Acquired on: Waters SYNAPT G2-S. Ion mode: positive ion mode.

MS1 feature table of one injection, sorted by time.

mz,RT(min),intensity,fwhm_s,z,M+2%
224.088,7.10,6.3e2,12,-,-
418.166,7.10,5.9e2,6,-,-
410.195,7.10,5.0e2,22,-,-
414.160,7.12,7.5e2,29,-,-
248.090,7.12,5.6e2,17,-,-
335.334,7.12,5.3e2,19,-,-
278.098,7.12,5.0e2,27,-,-
290.099,7.12,8.2e2,37,-,-
349.323,7.12,7.6e2,18,-,-
328.115,7.12,7.1e2,33,-,-
365.137,7.12,6.5e2,13,-,-
344.109,7.12,6.4e2,19,-,-
121.038,7.12,5.9e2,15,-,-
298.122,7.12,5.4e2,13,-,-
382.262,7.15,1.0e3,14,-,-
375.091,7.15,1.0e3,17,-,-
315.148,7.15,9.6e2,16,-,-
361.136,7.15,8.0e2,20,-,-
262.104,7.15,5.2e2,18,-,-
423.097,7.15,5.0e2,14,-,-
252.118,7.19,7.5e2,19,-,-
405.159,7.19,6.9e2,15,1,-
222.108,7.19,5.6e2,14,-,-
1057.263,7.19,5.1e2,16,-,-
208.114,7.22,1.1e3,12,-,-
195.117,7.22,9.4e2,13,-,-
415.146,7.22,8.8e2,18,-,-
430.154,7.22,8.1e2,17,-,-
437.195,7.22,7.7e2,13,-,-
484.248,7.22,7.3e2,16,-,-
356.109,7.22,7.0e2,24,-,-
423.168,7.22,5.9e2,13,-,-
762.204,7.22,5.8e2,17,-,-
168.099,7.22,4.9e2,19,-,-
272.090,7.24,1.0e3,37,-,-
240.228,7.24,9.8e2,14,-,-
390.161,7.24,9.7e2,18,-,-
386.116,7.24,9.4e2,14,-,-
276.088,7.24,9.2e2,18,-,-
180.099,7.24,8.4e2,38,-,-
449.190,7.24,8.4e2,13,-,-
156.111,7.24,8.2e2,12,-,-
378.158,7.24,7.8e2,13,-,-
236.088,7.24,7.5e2,17,-,-
1128.298,7.24,7.5e2,21,1,-
347.128,7.24,7.5e2,12,-,-
440.194,7.24,7.2e2,15,-,-
333.139,7.24,6.9e2,7,-,-
124.074,7.24,6.2e2,29,-,-
527.272,7.24,6.2e2,14,-,-
581.281,7.24,6.0e2,13,-,-
360.143,7.24,5.8e2,11,-,-
446.125,7.24,5.7e2,15,-,-
224.124,7.24,5.6e2,16,-,-
225.120,7.24,5.5e2,34,-,-
288.083,7.24,5.5e2,24,-,-
312.149,7.24,5.3e2,26,-,-
334.124,7.24,5.3e2,21,-,-
269.096,7.24,5.2e2,14,-,-
444.172,7.24,4.9e2,10,-,-
414.161,7.27,9.9e2,6,-,-
625.316,7.27,9.5e2,9,-,-
402.094,7.27,9.5e2,4,-,-
347.125,7.27,9.4e2,13,-,-
457.220,7.27,7.8e2,9,-,-
270.139,7.27,7.4e2,19,-,-
324.151,7.27,7.3e2,13,-,-
576.264,7.27,6.8e2,14,-,-
295.122,7.27,6.8e2,18,-,-
456.236,7.27,6.8e2,13,-,-
310.124,7.27,6.6e2,20,-,-
439.207,7.27,6.5e2,10,-,-
559.232,7.27,6.4e2,14,-,-
170.078,7.27,6.3e2,16,-,-
148.094,7.27,5.9e2,5,-,-
339.222,7.27,5.8e2,13,-,-
292.117,7.27,5.7e2,33,-,-
181.083,7.27,5.5e2,57,-,-
332.109,7.27,5.2e2,38,-,-
598.307,7.27,5.1e2,11,-,-
400.134,7.29,9.7e2,9,-,-
387.187,7.29,9.7e2,11,-,-
652.318,7.29,9.5e2,19,-,-
422.184,7.29,9.0e2,13,-,-
412.211,7.29,8.4e2,17,-,-
369.157,7.29,8.4e2,10,-,-
363.154,7.29,8.0e2,7,-,-
461.196,7.29,7.8e2,15,-,-
368.174,7.29,7.5e2,13,-,-
506.206,7.29,7.3e2,32,-,-
450.168,7.29,7.2e2,9,-,-
155.068,7.29,6.8e2,19,-,-
835.233,7.29,5.4e2,8,-,-
532.231,7.29,5.4e2,17,-,-
984.260,7.29,5.0e2,7,-,-
212.234,7.31,1.0e3,17,-,-
335.336,7.34,5.1e2,5,-,-
241.265,7.35,6.9e2,3,-,-
687.188,7.35,6.5e2,34,-,-
374.335,7.35,4.9e2,34,-,-
611.174,7.35,7.8e2,13,-,-
752.221,7.36,1.0e3,18,-,-
612.171,7.36,5.4e2,28,-,-
610.172,7.37,1.0e3,36,-,-
832.232,7.37,5.1e2,3,-,-
947.267,7.40,7.5e2,3,1,61
525.882,7.40,6.2e2,5,-,-
563.931,7.45,7.1e2,4,1,-
346.341,7.45,5.5e2,2,-,-
1054.281,7.47,5.3e2,7,1,-
516.531,7.47,6.9e2,8,-,-
242.280,7.50,6.1e2,20,-,-
981.269,7.50,7.2e2,2,-,-
302.099,7.50,6.3e2,4,-,-
527.273,7.51,5.3e2,8,-,-
134.115,7.51,5.2e2,2,-,-
402.403,7.51,5.0e2,6,-,-
563.933,7.51,6.7e2,11,-,-
347.307,7.51,5.0e2,21,-,-
980.261,7.52,1.0e3,6,-,-
531.883,7.52,6.9e2,3,-,-
241.267,7.52,7.3e2,14,-,-
352.210,7.52,7.0e2,1,-,-
466.222,7.52,6.3e2,6,-,-
762.208,7.52,5.1e2,5,-,-
285.329,7.53,7.1e2,4,-,-
432.169,7.53,5.7e2,3,-,-
909.234,7.53,5.1e2,3,-,-
527.885,7.53,8.0e2,4,-,-
559.937,7.53,5.9e2,4,-,-
253.111,7.53,5.1e2,2,-,-
525.886,7.54,6.9e2,3,-,-
548.910,7.54,5.4e2,1,-,-
910.243,7.54,6.3e2,1,-,-
327.375,7.54,4.9e2,1,-,-
212.234,7.55,1.0e3,11,-,-
1056.277,7.55,6.2e2,14,1,-
493.222,7.55,5.3e2,5,-,-
554.281,7.55,9.4e2,6,-,-
570.905,7.55,7.4e2,7,-,-
752.227,7.55,7.3e2,2,-,-
983.254,7.56,7.5e2,2,-,-
163.040,7.56,5.2e2,3,-,-
483.247,7.56,1.0e3,11,-,-
544.910,7.56,7.4e2,10,-,-
271.197,7.56,5.8e2,9,-,-
525.883,7.57,7.7e2,5,-,-
760.218,7.57,6.8e2,4,-,-
352.207,7.57,6.7e2,3,-,-
483.251,7.63,6.0e2,5,-,-
536.156,7.63,5.0e2,16,-,-
319.126,7.65,5.4e2,7,-,-
554.284,7.66,8.8e2,3,-,-
414.161,7.66,7.1e2,12,-,-
980.271,7.68,5.6e2,8,-,-
548.903,7.68,5.2e2,1,-,-
164.125,7.69,7.2e2,6,-,-
183.190,7.70,9.0e2,3,-,-
761.204,7.70,1.0e3,6,-,-
409.192,7.70,5.7e2,1,-,-
547.912,7.70,4.9e2,2,-,-
687.187,7.70,6.6e2,6,-,-
554.284,7.71,7.4e2,2,-,-
352.208,7.71,7.0e2,4,-,-
982.245,7.71,7.0e2,3,-,-
1055.276,7.71,6.9e2,5,-,-
466.221,7.71,6.5e2,5,-,-
373.137,7.72,5.8e2,9,-,-
1054.278,7.72,5.6e2,2,-,-
1056.268,7.73,7.4e2,1,-,-
388.386,7.73,6.4e2,8,-,-
335.334,7.73,5.5e2,2,-,-
610.179,7.75,5.3e2,2,-,-
338.156,7.75,6.8e2,3,-,-
59.060,7.75,6.3e2,3,-,-
214.251,7.75,5.8e2,3,-,-
390.159,7.75,5.1e2,6,-,-
493.220,7.75,4.9e2,11,-,-
319.130,7.78,5.4e2,3,-,-
550.616,7.78,7.1e2,5,-,-
332.349,7.78,5.4e2,7,-,-
275.102,7.78,5.2e2,4,-,-
280.115,7.78,5.0e2,4,-,-
195.118,7.79,8.5e2,3,-,-
232.916,7.79,4.9e2,8,-,-
506.209,7.79,4.9e2,2,-,-
760.214,7.81,1.0e3,4,-,-
547.903,7.81,6.1e2,2,1,-
440.202,7.81,5.6e2,2,-,-
351.147,7.82,6.9e2,4,-,-
202.176,7.82,4.9e2,6,-,-
488.197,7.83,7.9e2,7,-,-
275.094,7.83,5.2e2,8,-,-
183.110,7.87,6.3e2,11,-,-
516.532,7.87,5.2e2,4,-,-
115.956,7.87,8.2e2,33,-,-
1054.273,7.90,7.2e2,19,-,-
280.111,7.90,5.4e2,12,-,-
152.068,7.90,7.8e2,7,-,-
214.249,7.90,7.2e2,12,-,-
909.241,7.91,7.7e2,10,-,-
364.139,7.91,6.1e2,1,-,-
74.930,7.91,5.4e2,4,-,-
201.156,7.92,5.3e2,3,-,-
375.092,7.92,7.3e2,7,-,-
355.063,7.92,5.1e2,3,-,-
242.280,7.92,5.3e2,4,-,-
835.223,7.94,8.8e2,18,-,-
415.144,7.95,5.3e2,7,-,-
324.145,7.96,1.1e3,6,-,-
124.023,7.96,7.6e2,8,-,-
479.209,7.96,6.4e2,2,-,-
338.142,7.97,5.2e2,4,-,-
270.140,7.97,4.9e2,9,-,-
908.251,7.98,8.5e2,3,-,-
275.089,8.02,7.5e2,2,-,-
1129.292,8.02,6.6e2,9,-,-
610.171,8.02,5.7e2,7,-,-
1131.292,8.03,5.4e2,1,-,-
441.137,8.03,1.1e3,7,-,-
395.190,8.03,8.2e2,2,-,-
752.215,8.03,8.1e2,5,-,-
275.100,8.04,7.2e2,9,-,-
752.222,8.04,6.6e2,6,-,-
276.085,8.04,6.0e2,4,-,-
493.222,8.04,5.8e2,8,-,-
208.114,8.06,5.6e2,12,-,-
320.110,8.06,8.8e2,8,-,-
111.090,8.09,8.3e2,4,-,-
1131.286,8.11,5.4e2,4,-,-
364.135,8.13,8.1e2,13,-,-
835.224,8.13,7.8e2,7,-,-
435.170,8.13,7.6e2,9,-,-
200.106,8.13,5.0e2,2,-,-
276.087,8.14,5.5e2,5,-,-
135.042,8.15,4.9e2,9,-,-
359.122,8.15,6.1e2,4,-,-
546.902,8.15,5.4e2,4,-,-
208.114,8.15,5.1e2,10,-,-
169.130,8.16,5.2e2,3,-,-
202.176,8.19,5.0e2,3,-,-
983.259,8.19,7.7e2,7,-,-
430.149,8.19,5.0e2,3,-,-
390.162,8.20,9.1e2,3,-,-
400.134,8.20,9.1e2,3,-,-
347.125,8.20,5.5e2,6,-,-
537.255,8.20,7.4e2,5,-,-
231.064,8.20,5.4e2,4,-,-
303.097,8.20,6.7e2,2,-,-
1057.281,8.21,5.7e2,2,-,-
155.087,8.21,5.6e2,3,-,-
418.157,8.21,6.2e2,7,-,-
1128.285,8.22,6.5e2,2,-,-
304.079,8.23,7.3e2,7,-,-
310.123,8.23,6.5e2,7,-,-
1056.271,8.24,9.2e2,4,-,-
158.994,8.24,7.3e2,13,-,-
352.212,8.24,5.5e2,2,-,-
440.192,8.24,5.0e2,2,-,-
439.209,8.24,6.3e2,3,-,-
909.245,8.25,7.6e2,5,-,-
390.159,8.25,9.1e2,7,-,-
444.174,8.25,7.2e2,3,-,-
1057.272,8.25,6.9e2,6,-,-
422.181,8.26,6.3e2,1,-,-
288.085,8.26,4.9e2,4,-,-
212.235,8.27,8.6e2,9,-,-
227.104,8.27,5.2e2,4,-,-
684.196,8.28,8.4e2,4,-,-
275.100,8.28,5.8e2,13,-,-
910.239,8.28,5.8e2,12,-,-
1054.284,8.29,7.5e2,4,-,-
751.209,8.29,5.9e2,7,-,-
320.109,8.30,8.4e2,10,-,-
395.182,8.30,7.8e2,5,-,-
983.253,8.33,7.0e2,6,-,-
102.966,8.33,5.7e2,4,-,-
339.221,8.34,5.3e2,9,-,-
466.225,8.35,6.2e2,5,-,-
139.048,8.36,8.1e2,10,-,-
409.173,8.36,6.7e2,9,-,-
128.069,8.36,6.4e2,66,-,-
710.192,8.36,6.1e2,17,-,-
625.323,8.37,9.6e2,8,-,-
307.122,8.37,7.9e2,10,-,-
127.073,8.37,7.1e2,23,-,-
276.086,8.37,7.4e2,12,-,-
546.911,8.37,7.3e2,4,-,-
723.355,8.37,6.9e2,10,1,-
156.959,8.37,6.4e2,21,-,-
355.238,8.37,5.8e2,3,-,-
487.500,8.38,1.0e3,2,-,-
984.257,8.39,6.0e2,9,-,-
409.193,8.39,5.7e2,12,-,-
528.256,8.40,7.8e2,4,-,-
909.248,8.40,7.5e2,6,-,-
338.139,8.40,7.4e2,14,-,-
159.044,8.41,9.4e2,4,-,-
180.099,8.41,9.3e2,39,-,-
599.302,8.41,7.6e2,2,-,-
437.195,8.41,6.7e2,12,-,-
170.975,8.41,5.9e2,6,-,-
292.118,8.41,5.6e2,5,-,-
297.139,8.41,4.9e2,12,-,-
555.286,8.42,9.1e2,7,-,-
347.127,8.42,6.2e2,11,-,-
261.073,8.42,6.0e2,18,-,-
303.083,8.42,6.0e2,31,-,-
224.088,8.42,5.6e2,24,-,-
462.201,8.42,5.2e2,8,-,-
480.210,8.42,5.1e2,13,-,-
381.161,8.43,7.4e2,6,-,-
270.140,8.43,7.3e2,12,-,-
324.150,8.43,6.4e2,4,-,-
281.046,8.43,5.9e2,3,-,-
352.135,8.43,5.1e2,5,-,-
761.201,8.44,1.0e3,4,-,-
166.084,8.44,7.7e2,10,-,-
188.144,8.44,7.1e2,14,-,-
471.172,8.44,5.7e2,16,-,-
430.145,8.44,5.7e2,6,-,-
336.220,8.44,5.5e2,10,-,-
328.118,8.44,5.5e2,6,-,-
352.152,8.44,5.0e2,22,-,-
510.247,8.45,9.8e2,36,-,-
170.078,8.45,5.2e2,18,-,-
280.113,8.46,1.1e3,34,-,-
303.102,8.46,8.8e2,6,-,-
260.089,8.46,5.8e2,28,-,-
369.158,8.46,5.7e2,10,-,-
630.271,8.46,5.1e2,9,-,-
272.090,8.48,1.0e3,39,-,-
1054.274,8.48,9.7e2,18,-,-
290.100,8.48,8.6e2,25,-,-
258.274,8.48,8.5e2,12,-,-
236.087,8.48,6.6e2,19,-,-
511.226,8.48,5.5e2,3,-,-
489.199,8.48,5.2e2,23,-,-
418.163,8.48,5.1e2,25,-,-
835.222,8.48,1.1e3,7,1,-
352.207,8.48,7.4e2,15,-,-
503.205,8.48,6.4e2,7,-,-
152.104,8.48,6.2e2,25,-,-
279.129,8.48,6.0e2,6,-,-
485.201,8.48,5.3e2,8,-,-
355.062,8.48,5.0e2,10,-,-
368.174,8.49,8.5e2,33,-,-
329.106,8.49,8.4e2,4,-,-
437.194,8.49,7.8e2,22,-,-
181.083,8.49,6.6e2,14,-,-
544.910,8.49,6.6e2,3,-,-
402.090,8.49,6.5e2,12,-,-
361.135,8.49,6.5e2,13,-,-
1129.294,8.49,6.3e2,5,-,-
397.136,8.49,6.3e2,12,-,-
285.329,8.49,6.0e2,19,-,-
292.118,8.49,5.5e2,10,-,-
316.114,8.49,5.4e2,17,-,-
581.280,8.50,7.9e2,6,-,-
135.078,8.50,6.7e2,3,-,-
1055.265,8.51,5.7e2,8,-,-
458.220,8.51,5.6e2,13,-,-
161.090,8.52,5.9e2,6,-,-
277.082,8.52,5.1e2,18,-,-
334.124,8.53,5.7e2,10,-,-
687.181,8.53,5.3e2,5,-,-
307.123,8.56,1.0e3,20,-,-
528.252,8.56,7.3e2,8,-,-
533.874,8.56,6.2e2,8,-,-
352.133,8.56,5.6e2,8,-,-
374.134,8.56,5.4e2,10,-,-
611.171,8.56,5.2e2,20,-,-
169.130,8.57,7.3e2,5,-,-
501.190,8.57,7.0e2,10,-,-
242.279,8.57,6.7e2,11,-,-
494.224,8.57,5.3e2,15,-,-
596.187,8.57,4.9e2,13,-,-
340.221,8.59,6.7e2,6,-,-
570.904,8.59,6.2e2,10,-,-
418.145,8.59,5.5e2,10,-,-
559.937,8.59,8.6e2,8,1,-
566.911,8.59,7.7e2,5,-,-
297.139,8.59,6.7e2,17,-,-
549.252,8.59,5.3e2,8,-,-
571.907,8.59,4.9e2,8,-,-
409.170,8.61,8.5e2,14,-,-
386.117,8.61,8.1e2,8,-,-
275.102,8.61,6.9e2,14,-,-
555.281,8.62,8.2e2,4,-,-
550.246,8.63,8.2e2,10,-,-
288.082,8.63,7.0e2,11,-,-
723.358,8.63,6.4e2,8,-,-
344.109,8.63,5.5e2,25,-,-
506.337,8.63,4.9e2,13,-,-
501.187,8.64,1.0e3,20,-,-
1128.293,8.64,6.4e2,26,-,-
360.140,8.64,6.0e2,19,-,-
551.244,8.64,5.0e2,18,-,-
312.149,8.65,7.5e2,19,-,-
457.153,8.65,6.7e2,20,-,-
